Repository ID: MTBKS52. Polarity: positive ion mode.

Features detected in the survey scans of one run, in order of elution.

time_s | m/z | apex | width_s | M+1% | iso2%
787 | 243.889 | 2.6e1 | 3 | - | -
787 | 417.249 | 1.3e1 | 5 | - | -
787 | 169.979 | 5.1e0 | 4 | - | -
787 | 286.917 | 8.0e0 | 4 | - | -
787 | 591.093 | 4.1e0 | 5 | - | -
788 | 112.607 | 3.0e0 | 4 | - | -
788 | 110.932 | 2.0e0 | 5 | - | -
788 | 531.395 | 8.0e0 | 4 | - | -
788 | 109.019 | 4.1e0 | 6 | - | -
788 | 108.027 | 4.1e0 | 3 | - | -
789 | 391.280 | 5.1e0 | 4 | - | -
789 | 143.964 | 3.7e1 | 6 | - | -
790 | 154.976 | 1.6e1 | 5 | - | -
790 | 101.074 | 1.5e1 | 6 | - | -
790 | 140.959 | 1.0e1 | 5 | - | -
790 | 570.462 | 6.1e0 | 4 | - | -
791 | 113.018 | 2.8e1 | 26 | - | -
791 | 115.969 | 2.5e1 | 7 | - | -
791 | 182.196 | 4.3e0 | 5 | - | -
791 | 111.959 | 4.1e0 | 3 | - | -
792 | 110.019 | 2.5e1 | 22 | - | -
792 | 138.973 | 1.3e1 | 5 | - | -
792 | 130.973 | 7.1e0 | 4 | - | -
792 | 244.885 | 6.1e0 | 4 | - | -
792 | 128.027 | 3.0e0 | 6 | - | -
793 | 101.069 | 1.3e1 | 4 | - | -
793 | 157.996 | 5.1e0 | 4 | - | -
793 | 149.995 | 5.1e0 | 8 | - | -
794 | 313.916 | 7.1e0 | 4 | - | -
794 | 102.511 | 5.1e0 | 4 | - | -
794 | 186.977 | 3.4e1 | 4 | - | -
794 | 145.958 | 1.9e1 | 13 | - | -
794 | 338.278 | 1.4e1 | 3 | - | -
794 | 144.983 | 9.3e0 | 4 | - | -
794 | 114.017 | 8.1e0 | 12 | - | -
795 | 182.968 | 3.3e1 | 11 | - | -
795 | 112.557 | 3.0e0 | 6 | - | -
795 | 101.508 | 1.1e1 | 9 | - | -
795 | 590.398 | 2.0e0 | 3 | - | -
796 | 125.967 | 1.1e1 | 8 | - | -
796 | 483.281 | 1.6e1 | 3 | - | -
796 | 101.010 | 1.1e1 | 12 | - | -
796 | 153.961 | 8.1e0 | 4 | - | -
797 | 149.027 | 5.1e0 | 4 | - | -
797 | 111.114 | 2.0e0 | 3 | - | -
797 | 141.959 | 2.3e1 | 5 | - | -
797 | 117.959 | 9.1e0 | 6 | - | -
798 | 539.203 | 2.4e1 | 6 | - | -
798 | 435.254 | 1.7e1 | 3 | - | -
798 | 536.190 | 5.1e0 | 3 | - | -
798 | 140.998 | 3.3e1 | 16 | - | -
799 | 101.074 | 1.8e1 | 8 | - | -
799 | 338.282 | 1.7e1 | 5 | - | -
799 | 101.512 | 1.0e1 | 3 | - | -
799 | 102.507 | 5.1e0 | 8 | - | -
799 | 113.969 | 2.2e1 | 10 | - | -
799 | 466.270 | 1.7e1 | 4 | - | -
799 | 284.913 | 1.2e1 | 5 | - | -
800 | 505.253 | 2.4e1 | 4 | 45 | -
800 | 223.998 | 2.0e1 | 6 | - | -
800 | 448.267 | 1.3e1 | 4 | - | -
800 | 146.957 | 3.0e0 | 4 | - | -
800 | 115.966 | 2.2e1 | 5 | - | -
800 | 271.106 | 8.1e0 | 5 | - | -
800 | 125.974 | 7.9e0 | 4 | - | -
801 | 141.963 | 3.1e1 | 9 | - | -
802 | 101.507 | 8.1e0 | 3 | - | -
803 | 313.904 | 7.9e0 | 5 | - | -
804 | 130.962 | 6.1e0 | 10 | - | -
804 | 543.181 | 6.1e0 | 3 | - | -
804 | 101.011 | 1.1e1 | 5 | - | -
804 | 111.117 | 5.1e0 | 13 | - | -
805 | 505.261 | 2.6e1 | 9 | - | -
805 | 115.969 | 2.1e1 | 5 | - | -
805 | 140.472 | 4.1e0 | 3 | - | -
805 | 542.197 | 5.1e0 | 4 | - | -
805 | 100.958 | 4.1e0 | 4 | - | -
806 | 109.519 | 4.1e0 | 4 | - | -
806 | 319.280 | 3.0e0 | 5 | - | -
806 | 141.987 | 3.5e1 | 8 | - | -
806 | 182.967 | 2.9e1 | 14 | - | -
806 | 223.993 | 2.4e1 | 4 | - | -
806 | 482.420 | 8.8e0 | 4 | - | -
807 | 243.889 | 2.8e1 | 4 | - | -
807 | 284.912 | 1.4e1 | 4 | - | -
807 | 101.961 | 3.0e0 | 4 | - | -
808 | 790.628 | 9.1e0 | 5 | - | -
808 | 100.962 | 8.1e0 | 4 | - | -
808 | 619.160 | 2.0e0 | 5 | - | -
809 | 539.200 | 3.2e1 | 5 | - | -
809 | 417.249 | 1.6e1 | 5 | - | -
809 | 541.197 | 1.5e1 | 6 | - | -
809 | 128.964 | 1.0e1 | 4 | - | -
809 | 108.018 | 3.0e0 | 5 | - | -
809 | 111.523 | 3.6e1 | 6 | - | -
809 | 112.519 | 2.8e1 | 33 | - | -
809 | 145.957 | 2.1e1 | 4 | - | -
809 | 117.960 | 1.4e1 | 5 | - | -
809 | 482.409 | 5.1e0 | 5 | - | -
810 | 312.264 | 3.5e1 | 8 | - | -
